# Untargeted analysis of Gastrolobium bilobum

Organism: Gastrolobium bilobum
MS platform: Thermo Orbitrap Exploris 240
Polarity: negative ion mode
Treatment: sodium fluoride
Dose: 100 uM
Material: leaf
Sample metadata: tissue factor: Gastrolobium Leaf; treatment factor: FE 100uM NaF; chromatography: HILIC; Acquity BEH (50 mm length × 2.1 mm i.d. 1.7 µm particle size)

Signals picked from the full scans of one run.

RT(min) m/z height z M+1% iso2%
1.04 425.0031 4.1e5 - - -
1.04 63.5043 1.3e5 - - -
1.05 78.9190 5.9e5 - - -
1.05 220.7668 3.4e5 - - -
1.05 115.0037 2.8e5 - - -
1.05 189.0040 2.6e5 - - -
1.05 356.0129 2.3e5 - - -
1.05 226.7611 1.6e5 - - -
1.05 402.9460 1.5e5 - - -
1.05 178.8152 6.9e5 - - -
1.05 174.0169 4.5e5 - - -
1.05 288.9566 3.2e5 - - -
1.05 290.9545 3.0e5 - - -
1.05 430.9870 2.3e5 - - -
1.05 428.0320 1.9e5 - - -
1.05 256.9706 4.9e5 - - -
1.05 101.0244 4.0e5 - - -
1.05 503.1956 2.4e5 - - -
1.05 78.9178 2.3e5 - - -
1.05 129.9364 2.1e5 - - -
1.05 477.1038 4.2e5 - - -
1.05 182.9701 4.1e5 - - -
1.05 73.0295 3.9e5 - - -
1.05 180.8129 3.0e5 - - -
1.05 245.0069 2.7e5 - - -
1.05 311.1692 1.7e5 - - -
1.05 59.0133 1.5e5 - - -
1.05 280.0310 1.3e5 - - -
1.06 669.1309 2.7e5 - - -
1.06 63.5043 1.5e5 - - -
1.06 321.0464 1.7e5 - - -
1.06 202.0726 1.7e5 - - -
1.06 250.0027 3.2e5 - - -
1.06 221.0189 2.9e5 - - -
1.06 554.9965 2.1e5 - - -
1.06 337.0189 1.9e5 - - -
1.06 150.0560 3.8e5 - - -
1.06 410.0212 3.6e5 - - -
1.06 209.9893 2.8e5 - - -
1.06 478.1072 1.7e5 - - -
1.07 130.0227 5.5e5 - - -
1.07 194.0459 3.2e5 - - -
1.07 353.1089 2.3e5 - - -
1.07 337.0778 1.4e5 - - -
1.07 405.0062 1.4e5 - - -
1.07 83.0138 5.5e5 - - -
1.07 101.0130 1.8e5 - - -
1.07 86.0328 1.4e5 - - -
1.07 368.0622 4.1e5 - - -
1.07 275.0409 2.7e5 - - -
1.07 393.0312 1.9e5 - - -
1.07 339.1046 1.7e5 - - -
1.07 521.0418 1.4e5 - - -
1.07 234.8322 1.2e5 - - -
1.08 93.0206 1.9e5 - - -
1.08 80.9748 1.1e5 - - -
1.08 336.9990 4.4e5 - - -
1.08 382.0628 4.3e5 - - -
1.08 176.0282 1.7e5 - - -
1.09 60.9931 1.3e5 - - -
1.09 223.0460 1.1e5 - - -
1.09 93.0079 4.8e5 - - -
1.09 124.9880 9.9e4 - - -
1.09 68.9958 7.1e4 - - -
1.09 335.0985 1.1e5 - - -
1.09 322.1144 3.2e5 - - -
1.09 113.9911 1.3e5 - - -
1.09 184.0746 7.9e4 - - -
1.10 357.0049 5.1e5 - - -
1.10 236.0413 2.6e5 - - -
1.10 375.0156 1.6e5 - - -
1.10 492.3143 7.8e4 - - -
1.10 190.0357 4.1e5 - - -
1.10 173.0198 1.8e5 - - -
1.10 163.0248 1.7e5 - - -
1.10 113.9914 1.1e5 - - -
1.10 132.9918 1.5e5 - - -
1.10 206.1034 8.5e4 - - -
1.11 131.0235 6.6e4 - - -
1.11 146.9233 7.2e4 - - -
1.11 263.0408 2.7e5 - - -
1.12 281.0514 3.7e5 - - -
1.12 296.9814 9.9e4 - - -
1.12 307.0670 8.4e4 - - -
1.12 368.0622 5.8e4 - - -
1.12 325.0776 1.5e5 - - -
1.12 294.0282 9.9e4 - - -
1.12 100.0040 7.7e4 - - -
1.12 291.0356 7.7e4 - - -
1.13 433.2078 1.6e5 - - -
1.13 88.0040 9.4e4 - - -
1.13 304.0287 8.5e4 - - -
1.13 383.0806 7.8e4 - - -
1.13 191.0562 7.3e4 - - -
1.13 194.0460 5.7e4 - - -
1.13 308.9840 5.6e4 - - -
1.13 309.0463 1.3e5 - - -
1.13 551.2709 1.3e5 1 38 -
1.13 335.0621 5.9e4 - - -
1.13 242.0670 1.8e5 - - -
1.13 280.0311 1.7e5 - - -
1.13 173.0455 1.2e5 - - -
1.13 367.0882 8.0e4 - - -
1.13 126.9050 7.7e4 - - -
1.13 321.0464 7.1e4 - - -
1.13 203.0738 5.8e4 - - -
1.13 287.1501 3.6e5 1 25 -
1.13 229.9971 3.6e5 - - -
1.13 175.0612 3.4e5 - - -
1.13 100.9336 2.3e5 - - -
1.13 292.0311 1.6e5 - - -
1.13 331.9478 1.1e5 - - -
1.13 161.0820 8.3e4 - - -
1.13 117.0194 5.5e4 - - -
1.14 250.0027 1.7e5 - - -
1.14 337.0189 9.1e4 - - -
1.14 228.0837 8.9e4 - - -
1.14 434.0940 1.8e5 - - -
1.14 270.9460 1.2e5 - - -
1.14 450.1984 8.6e4 - - -
1.14 449.2031 6.8e4 - - -
1.14 144.9235 2.9e5 - - -
1.14 356.0128 1.6e5 - - -
1.14 272.9438 1.4e5 - - -
1.14 365.0727 1.4e5 - - -
1.14 63.5043 6.2e4 - - -
1.14 547.1571 5.7e4 - - -
1.14 568.2605 5.5e4 - - -
1.14 66.0098 1.1e5 - - -
1.14 405.0062 8.1e4 - - -
1.15 215.0925 3.0e5 - - -
1.15 230.9980 7.8e4 - - -
1.15 245.0070 1.2e5 - - -
1.15 340.9214 1.1e5 - - -
1.15 291.9474 6.0e4 - - -
1.15 173.9262 1.8e5 - - -
1.15 373.0775 1.7e5 - - -
1.16 417.0787 5.3e5 - - -
1.16 272.0260 4.4e5 - - -
1.16 554.9967 1.1e5 - - -
1.16 236.8304 5.8e4 - - -
1.16 245.0678 1.1e5 - - -
1.16 360.9979 7.9e4 - - -
1.16 159.0300 7.8e4 - - -
1.16 87.0088 5.8e4 - - -
1.16 308.0631 3.8e5 - - -
1.16 351.0570 1.9e5 - - -
1.16 311.0498 1.7e5 - - -
1.16 383.9902 1.3e5 - - -
1.16 425.1204 1.1e5 - - -
1.16 337.0412 7.8e4 - - -
1.16 487.1314 7.1e4 - - -
1.16 134.0472 6.6e4 - - -
1.16 418.0824 1.1e5 - - -
1.16 227.0537 1.1e5 - - -
1.16 131.0350 8.5e4 - - -
1.16 129.9758 6.6e4 - - -
1.17 120.0316 2.1e5 - - -
1.17 116.9286 1.6e5 - - -
1.17 233.9298 9.4e4 - - -
1.17 129.9364 9.2e4 - - -
1.17 200.0564 6.5e4 - - -
1.17 244.0656 6.1e5 - - -
1.17 149.0455 4.5e5 - - -
1.17 342.9870 2.4e5 - - -
1.17 181.0506 1.8e5 - - -
1.17 317.0879 7.4e4 - - -
1.17 309.0665 7.2e4 - - -
1.17 339.0932 6.2e5 1 16 -
1.17 280.0423 3.5e5 - - -
1.17 391.1361 1.4e5 - - -
1.17 388.9925 1.2e5 - - -
1.17 302.0455 5.3e4 - - -
1.17 254.0293 1.8e5 - - -
1.18 282.0395 1.7e5 - - -
1.18 327.0236 9.4e4 - - -
1.18 323.0233 8.7e4 - - -
1.18 321.0828 7.1e4 - - -
1.18 289.9241 6.6e4 - - -
1.18 407.0520 2.1e5 - - -
1.18 147.0663 2.0e5 - - -
1.18 291.0833 9.7e4 - - -
1.18 436.8747 7.7e4 - - -
1.18 326.1173 5.8e4 - - -
1.18 245.0776 5.4e4 - - -
1.18 73.0295 5.3e4 - - -
1.18 227.0581 1.1e5 - - -
1.19 333.0940 1.0e5 - - -
1.19 253.9929 8.3e4 - - -
1.19 325.1140 3.5e5 - - -
1.19 342.1042 4.2e5 1 15 -
1.19 258.9159 1.1e5 - - -
1.19 161.0455 5.9e4 - - -
1.19 328.0787 3.5e5 1 16 -
1.19 226.0124 9.6e4 - - -
1.19 308.0738 8.9e4 - - -
1.19 331.1035 5.2e4 - - -
1.20 212.0412 1.2e5 - - -
1.20 68.0142 5.2e4 - - -
1.20 307.9348 1.4e5 - - -
1.20 124.9840 7.3e4 - - -
1.20 132.8678 6.1e5 - - -
1.20 253.0314 2.6e5 - - -
1.20 185.0222 9.8e4 - - -
1.20 437.2291 6.2e4 - - -
1.20 234.0619 5.4e4 - - -
1.20 294.0467 9.8e4 - - -
1.21 239.9035 7.2e4 - - -
1.21 454.2195 6.5e4 - - -
1.21 243.8992 2.3e5 - - -
1.21 188.9331 1.2e5 - - -
1.21 240.9021 8.8e4 - - -
1.21 275.0523 7.5e4 - - -
1.21 479.2501 5.9e4 - - -
1.21 146.9660 3.8e5 - - -
1.21 84.0091 3.0e5 - - -
1.21 245.9843 1.4e5 - - -
1.21 157.8719 1.2e5 - - -
1.21 248.9218 1.0e5 - - -
1.21 503.2111 8.6e4 - - -
1.21 268.0051 6.4e4 - - -
1.22 129.0193 6.4e5 - - -
1.22 155.8742 1.8e5 - - -
1.22 425.1948 1.8e5 1 19 -
1.22 474.2345 1.1e5 - - -
1.22 102.0196 5.4e4 - - -
1.22 224.9088 1.4e5 - - -
1.22 186.8976 1.3e5 - - -
1.22 245.8948 9.2e4 - - -
1.22 325.1505 9.1e4 - - -
1.22 255.0119 8.2e4 - - -
1.22 207.9186 2.4e5 - - -
1.22 227.0550 8.9e4 - - -
1.22 547.1568 6.6e4 - - -
1.22 447.0934 9.1e4 - - -
1.22 213.8832 8.5e4 - - -
1.22 190.8884 5.3e4 - - -
1.23 466.1929 9.2e4 - - -
1.23 444.1724 8.8e4 - - -
1.23 146.9234 8.1e4 - - -
1.23 478.1568 3.4e5 1 29 -
1.23 168.8872 7.4e4 - - -
1.23 331.1037 8.9e4 - - -
1.23 449.2028 7.4e4 - - -
1.23 408.1515 5.4e4 - - -
1.24 388.0918 8.1e4 - - -
1.24 182.9842 8.0e4 - - -
1.24 394.0990 1.2e5 - - -
1.24 377.1091 1.1e5 - - -
1.24 345.9634 6.5e4 - - -
1.24 461.1664 2.8e5 - - -
1.24 506.1881 1.4e5 1 39 -
1.24 212.8847 1.3e5 - - -
1.24 451.1378 6.6e4 - - -
1.25 263.0408 3.4e5 - - -
1.25 489.1979 8.9e4 - - -
1.25 199.8869 6.8e4 - - -
1.25 568.2611 1.9e5 1 27 -
1.25 551.2706 1.6e5 1 34 -
1.25 458.1518 6.7e4 - - -
1.25 165.0226 6.6e4 - - -
1.25 280.0675 6.0e4 - - -
1.25 328.1251 6.0e4 - - -
1.25 132.9918 1.8e5 - - -
1.25 102.9488 1.3e5 - - -
1.25 243.9681 1.1e5 - - -
1.25 361.1506 6.5e4 - - -
1.25 541.2422 6.2e4 - - -
1.25 190.8586 5.5e4 - - -
1.25 192.9287 1.6e5 - - -
1.25 68.9958 1.2e5 - - -
1.25 273.0204 1.0e5 - - -
1.25 304.0287 7.1e4 - - -
1.26 93.0079 4.6e5 - - -
1.26 450.1980 4.4e5 1 21 -
1.26 189.0768 3.1e5 - - -
1.26 386.8413 1.3e5 - - -
1.26 434.2115 1.0e5 - - -
1.26 178.9205 9.8e4 - - -
1.26 250.0429 6.1e4 - - -
1.26 316.7391 6.0e4 - - -
1.26 188.9492 2.2e5 - - -
1.26 141.8681 1.2e5 - - -
1.26 144.9433 7.8e4 - - -
1.26 171.9469 2.1e5 - - -
1.26 197.8898 1.7e5 - - -
1.26 180.8996 1.3e5 - - -
1.26 413.1665 9.5e4 - - -
1.26 361.1086 9.3e4 - - -
1.26 170.8709 7.9e4 - - -
1.26 423.1793 7.3e4 - - -
1.26 172.8679 5.4e4 - - -
1.26 437.1276 2.4e5 1 25 -
1.26 370.1438 9.5e4 - - -
1.26 349.8671 8.9e4 - - -
1.26 456.1724 7.8e4 - - -
1.26 439.1819 6.8e4 - - -
1.26 340.8371 5.3e4 - - -
1.27 159.8868 5.8e4 - - -
1.27 334.8795 5.8e4 - - -
1.27 161.0820 1.4e5 - - -
1.27 323.1348 1.0e5 - - -
1.27 369.1403 5.7e5 - - -
1.27 336.0937 1.1e5 - - -
1.27 359.1115 3.1e5 - - -
1.28 68.9958 8.7e4 - - -
1.28 105.0102 1.6e5 - - -
1.28 441.1614 3.8e5 1 37 17
1.28 360.0550 3.7e5 1 13 -
1.28 284.0356 2.1e5 - - -
1.28 327.0569 5.7e4 - - -
1.28 291.0358 2.6e5 1 29 -
1.28 201.9970 1.4e5 - - -
1.28 185.0067 6.7e4 - - -
1.29 448.1540 6.4e4 - - -
1.29 361.0890 5.5e4 - - -
1.29 284.9317 6.8e4 - - -
1.29 282.0387 6.8e5 1 11 -
1.29 105.0103 6.3e5 - - -
1.29 233.9357 1.8e5 - - -
1.29 308.0624 8.5e4 - - -
1.29 350.0730 3.9e5 1 21 -
1.29 231.0122 1.5e5 - - -
1.29 519.1720 1.4e5 - - -
1.29 465.1447 6.9e4 - - -
1.29 218.9444 6.0e4 - - -
1.29 172.9543 5.9e4 - - -
1.29 218.9507 5.8e4 - - -
1.30 73.0295 4.0e5 - - -
1.30 388.8900 1.2e5 - - -
1.30 410.0515 9.1e4 - - -
1.30 288.9654 3.9e5 1 27 19
1.30 433.2080 3.9e5 - - -
1.30 257.0281 2.4e5 1 23 25
1.30 257.9474 2.0e5 - - -
1.30 352.0794 1.4e5 - - -
1.30 217.9474 1.0e5 - - -
1.30 235.9187 8.3e4 - - -
1.30 436.0733 6.7e4 - - -
1.30 491.2128 5.7e4 - - -
1.30 301.0153 3.9e5 1 18 -
1.30 505.2289 1.8e5 1 31 -
1.30 273.0019 1.3e5 - - -
1.30 269.9110 9.8e4 - - -
1.30 199.9418 9.4e4 - - -
1.30 194.9061 6.5e4 - - -
1.30 478.1566 1.9e5 1 16 -
1.30 461.1664 1.4e5 - - -
1.30 274.9497 1.1e5 - - -
1.30 68.9958 8.0e4 - - -
1.30 423.1793 7.4e4 - - -
1.30 326.9214 5.7e4 - - -
1.31 216.9441 5.9e5 - - -
1.31 206.9153 3.9e5 - - -
1.31 214.9178 1.7e5 - - -
1.31 208.9123 9.8e4 - - -
1.31 60.0172 8.4e4 - - -
1.31 310.9473 8.3e4 - - -
1.31 533.1875 8.0e4 - - -
1.31 59.0138 4.5e5 - - -
1.31 277.8608 1.0e5 - - -
1.31 216.9154 1.0e5 - - -
1.31 243.8812 7.9e4 - - -
1.31 296.9305 7.1e4 - - -
1.31 227.0542 7.0e4 - - -
1.31 299.0526 7.0e4 - - -
1.31 303.0217 5.4e4 - - -
1.31 283.0308 1.7e5 - - -
1.31 298.0500 1.0e5 - - -
1.31 297.8693 9.6e4 - - -
1.31 241.8843 1.2e5 - - -
1.31 381.0312 1.0e5 - - -
1.31 379.0155 7.0e4 - - -
1.32 161.0092 2.9e5 - - -
1.32 291.1351 2.2e5 - - -
1.32 242.8921 1.2e5 - - -
1.32 224.8035 1.0e5 - - -
1.32 279.8580 9.2e4 - - -
1.32 288.9292 8.7e4 - - -
1.32 227.8686 7.4e4 - - -
1.32 229.8656 6.4e4 - - -
1.32 71.0138 5.7e4 - - -
1.32 297.0465 4.2e5 - - -
1.32 297.0371 3.7e5 1 13 -
1.32 245.1295 2.8e5 1 17 -
1.32 186.0560 2.3e5 - - -
1.32 362.8748 1.3e5 - - -
1.32 192.8996 1.2e5 - - -
1.32 299.8661 1.0e5 - - -
1.32 317.8815 7.2e4 - - -
1.32 243.9316 6.8e4 - - -
1.32 285.0375 6.1e4 - - -
1.32 93.0079 4.6e5 - - -
1.32 255.8223 4.2e5 - - -
1.32 257.8192 4.1e5 - - -
1.32 259.8161 1.3e5 - - -
1.32 315.8847 8.4e4 - - -
1.32 219.9186 6.0e4 - - -
1.32 251.9997 5.7e4 - - -
1.32 177.0630 5.6e4 - - -
